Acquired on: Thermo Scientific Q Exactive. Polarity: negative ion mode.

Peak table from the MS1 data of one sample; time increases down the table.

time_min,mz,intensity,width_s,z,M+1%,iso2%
7.21,150.887,2.0e5,16,-,-,-
7.21,129.092,1.9e5,155,-,-,-
7.21,270.798,1.5e5,14,-,-,-
7.21,210.842,1.1e5,13,-,-,-
7.21,187.039,1.1e5,16,-,-,-
7.21,209.934,9.7e4,16,-,-,-
7.21,94.030,8.8e4,41,-,-,-
7.21,207.047,6.9e4,13,-,-,-
7.21,182.057,6.8e4,33,-,-,-
7.21,212.839,6.4e4,10,-,-,-
7.21,213.052,6.3e4,17,-,-,-
7.21,194.046,6.2e4,12,-,-,-
7.21,165.837,6.1e4,13,-,-,-
7.21,326.760,5.5e4,12,-,-,-
7.21,246.913,5.2e4,10,-,-,-
7.21,189.861,5.1e4,7,-,-,-
7.21,328.757,4.8e4,7,-,-,-
7.21,110.976,4.5e4,7,-,-,-
7.21,165.050,4.4e4,64,-,-,-
7.21,111.045,4.2e4,51,-,-,-
7.21,76.959,4.1e4,55,-,-,-
7.23,243.082,3.3e5,35,-,-,-
7.23,74.024,2.5e5,58,-,-,-
7.23,268.801,2.1e5,13,-,-,-
7.23,152.884,1.9e5,16,-,-,-
7.23,250.982,1.8e5,17,-,-,-
7.23,89.043,1.4e5,38,-,-,-
7.23,266.804,1.2e5,14,-,-,-
7.23,137.036,9.4e4,36,-,-,-
7.23,252.979,7.6e4,17,-,-,-
7.23,218.934,7.4e4,13,-,-,-
7.23,110.025,5.5e4,48,-,-,-
7.23,89.052,5.1e4,10,-,-,-
7.23,265.060,4.1e4,10,-,-,-
7.23,81.046,3.9e4,91,-,-,-
7.26,154.062,2.9e5,35,-,-,-
7.26,241.217,1.5e5,167,-,-,-
7.26,263.063,1.4e5,12,-,-,-
7.26,232.925,7.4e4,27,-,-,-
7.26,228.026,3.7e4,29,-,-,-
7.28,227.202,2.5e5,177,-,-,-
7.28,221.067,1.7e5,7,-,-,-
7.28,151.040,1.0e5,610,-,-,-
7.28,134.036,9.4e4,61,-,-,-
7.28,122.025,7.8e4,91,-,-,-
7.28,197.020,4.1e4,58,-,-,-
7.28,121.974,3.6e4,7,-,-,-
7.30,389.291,2.2e5,84,1,23,-
7.30,74.962,1.1e5,61,-,-,-
7.30,286.912,6.4e4,22,-,-,-
7.30,151.063,4.9e4,27,-,-,-
7.30,183.069,4.0e4,51,-,-,-
7.30,257.240,3.7e4,26,-,-,-
7.33,76.970,3.2e5,90,-,-,-
7.33,171.139,2.8e5,375,-,-,-
7.33,111.020,2.0e5,148,-,-,-
7.33,235.072,1.8e5,12,1,14,-
7.33,265.075,1.5e5,165,-,-,-
7.33,176.984,1.2e5,10,-,-,-
7.33,235.954,1.1e5,64,-,-,-
7.35,243.062,3.2e5,9,1,9,-
7.35,86.000,1.5e5,115,-,-,-
7.35,306.058,1.5e5,9,-,-,-
7.35,250.835,6.4e4,16,-,-,-
7.35,135.031,6.3e4,45,-,-,-
7.35,130.134,5.2e4,30,-,-,-
7.35,303.084,4.1e4,9,-,-,-
7.38,98.061,1.7e5,13,-,-,-
7.38,121.944,1.3e5,64,-,-,-
7.38,79.939,7.2e4,13,-,-,-
7.38,321.103,4.2e4,9,-,-,-
7.38,248.838,3.9e4,14,-,-,-
7.40,142.051,4.2e5,16,1,9,-
7.40,246.056,3.5e5,42,-,-,-
7.40,95.980,2.0e5,77,-,-,-
7.40,113.055,1.2e5,233,-,-,-
7.40,141.070,1.0e5,13,-,-,-
7.40,156.998,8.2e4,100,-,-,-
7.40,82.030,7.5e4,95,-,-,-
7.40,156.005,4.8e4,94,-,-,-
7.40,115.007,3.7e4,101,-,-,-
7.42,176.984,1.3e5,6,-,-,-
7.42,141.071,1.1e5,26,-,-,-
7.42,261.067,8.4e4,29,-,-,-
7.42,326.111,6.3e4,20,-,-,-
7.42,95.010,5.7e4,16,-,-,-
7.45,119.947,3.7e5,65,-,-,-
7.45,156.001,1.2e5,102,-,-,-
7.45,302.066,5.1e4,7,-,-,-
7.45,256.851,5.1e4,22,-,-,-
7.47,198.892,1.1e5,38,-,-,-
7.47,258.848,5.4e4,22,-,-,-
7.50,240.882,4.2e4,48,-,-,-
7.52,96.977,1.3e5,86,-,-,-
7.52,200.889,6.9e4,41,-,-,-
7.52,165.019,5.1e4,83,-,-,-
7.55,156.965,7.5e4,54,-,-,-
7.55,94.951,5.6e4,45,-,-,-
7.57,304.857,4.7e4,45,-,-,-
7.59,238.885,6.8e4,44,-,-,-
